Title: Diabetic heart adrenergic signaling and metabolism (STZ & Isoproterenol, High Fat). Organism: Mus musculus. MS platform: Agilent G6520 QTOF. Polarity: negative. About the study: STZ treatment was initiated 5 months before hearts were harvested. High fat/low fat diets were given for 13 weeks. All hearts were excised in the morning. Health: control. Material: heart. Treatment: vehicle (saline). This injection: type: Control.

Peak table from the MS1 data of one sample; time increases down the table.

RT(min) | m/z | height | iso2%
27.44 | 311.101 | 8.8e2 | -
27.47 | 556.308 | 1.3e3 | -
27.47 | 259.910 | 1.0e3 | -
27.47 | 407.256 | 9.9e2 | -
27.47 | 539.121 | 9.0e2 | -
27.49 | 321.197 | 1.3e3 | -
27.51 | 699.297 | 1.3e3 | -
27.51 | 234.911 | 1.2e3 | -
27.54 | 269.236 | 1.7e3 | -
27.54 | 462.252 | 9.3e2 | -
27.56 | 461.240 | 2.5e3 | -
27.56 | 395.239 | 1.2e3 | -
27.56 | 777.264 | 1.0e3 | -
27.56 | 247.032 | 9.1e2 | -
27.59 | 433.279 | 1.2e3 | -
27.61 | 433.283 | 1.4e3 | -
27.61 | 654.075 | 8.3e2 | -
27.62 | 557.437 | 1.3e3 | -
27.62 | 466.112 | 9.1e2 | -
27.62 | 260.907 | 8.3e2 | -
27.64 | 603.939 | 1.6e3 | -
27.64 | 592.331 | 9.4e2 | -
27.64 | 655.075 | 9.2e2 | -
27.66 | 774.123 | 8.4e2 | -
27.66 | 332.257 | 8.0e2 | -
27.67 | 653.076 | 1.4e3 | -
27.67 | 395.236 | 1.1e3 | -
27.67 | 480.952 | 1.0e3 | -
27.69 | 194.899 | 3.0e3 | -
27.71 | 309.267 | 1.5e3 | -
27.71 | 447.254 | 9.1e2 | -
27.71 | 480.290 | 8.0e2 | -
27.72 | 559.453 | 1.7e3 | -
27.74 | 749.493 | 8.0e2 | -
27.74 | 667.124 | 7.9e2 | -
27.75 | 949.488 | 9.4e2 | -
27.75 | 289.050 | 8.6e2 | -
27.77 | 393.226 | 3.8e3 | -
27.77 | 210.920 | 9.7e2 | -
27.77 | 173.948 | 9.2e2 | -
